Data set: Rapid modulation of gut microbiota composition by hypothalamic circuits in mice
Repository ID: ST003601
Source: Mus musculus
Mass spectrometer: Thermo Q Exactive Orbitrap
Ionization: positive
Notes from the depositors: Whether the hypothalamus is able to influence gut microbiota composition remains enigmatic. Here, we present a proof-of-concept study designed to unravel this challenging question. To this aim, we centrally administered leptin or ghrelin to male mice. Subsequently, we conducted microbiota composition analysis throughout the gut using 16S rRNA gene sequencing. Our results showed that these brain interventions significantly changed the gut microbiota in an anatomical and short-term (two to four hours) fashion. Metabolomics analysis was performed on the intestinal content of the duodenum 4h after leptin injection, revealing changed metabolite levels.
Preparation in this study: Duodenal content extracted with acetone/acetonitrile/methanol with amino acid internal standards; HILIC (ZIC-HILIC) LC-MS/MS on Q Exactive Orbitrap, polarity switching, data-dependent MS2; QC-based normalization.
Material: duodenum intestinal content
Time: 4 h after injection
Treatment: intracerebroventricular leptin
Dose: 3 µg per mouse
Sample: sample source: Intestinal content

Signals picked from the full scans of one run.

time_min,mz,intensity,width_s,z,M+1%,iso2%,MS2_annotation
10.96,163.9777,1.8e7,13,-,-,-,
10.96,167.0484,1.1e7,13,-,-,-,C4H11N2O3S+
10.96,151.0614,6.6e6,124,-,-,-,C6H7N4O+
10.96,146.0811,4.3e6,19,1,7,-,
10.96,310.1758,4.2e6,16,1,17,-,
11.01,83.0604,6.8e7,19,-,-,-,
11.01,148.0038,2.6e6,13,-,-,-,
11.06,81.0448,2.0e7,41,1,5,-,
11.06,132.0655,7.2e6,13,1,5,-,
11.06,148.0967,6.3e6,16,1,7,-,C6H14NO3+
11.06,90.0913,4.6e6,41,-,-,-,
11.06,229.1545,2.8e6,22,1,10,-,C11H21N2O3+
11.06,162.0760,2.2e6,22,-,-,-,C6H12NO4+
11.12,217.1294,1.5e7,13,-,-,-,
11.12,213.1232,3.0e6,16,1,12,-,C10H17N2O3+
11.12,90.0585,2.1e6,19,-,-,-,
11.17,90.0550,1.6e9,13,1,0,-,
11.17,94.0620,3.5e7,13,-,-,-,
11.17,125.0759,1.9e7,13,-,-,-,
11.17,74.0601,7.3e6,16,1,3,-,
11.17,102.0549,5.1e6,16,1,4,-,
11.17,217.1182,4.3e6,9,-,-,-,C9H17N2O4+
11.17,121.0647,2.5e6,32,-,-,-,
11.22,120.0655,1.4e8,16,1,0,1,C4H10NO3+
11.22,121.0688,6.4e6,12,1,13,-,
11.22,90.0582,5.4e6,12,-,-,-,
11.22,90.0513,4.5e6,9,-,-,-,
11.22,132.0842,3.0e6,9,-,-,-,
11.22,131.0816,3.0e6,19,-,-,-,
11.22,217.1545,3.0e6,12,-,-,-,C10H21N2O3+
11.22,90.0590,2.7e6,16,-,-,-,
11.27,132.0768,1.3e9,12,1,0,-,
11.27,263.1460,7.6e7,12,1,7,-,C8H19N6O4+
11.27,133.0800,5.8e7,12,1,1,-,
11.27,133.0738,1.6e7,12,-,-,-,
11.27,241.1544,2.1e6,25,1,10,-,C12H21N2O3+
11.33,154.0586,5.9e6,16,1,6,-,
11.33,247.0574,2.9e6,13,-,-,-,
11.33,132.0350,2.3e6,9,-,-,-,
11.38,83.0604,7.2e7,19,-,-,-,
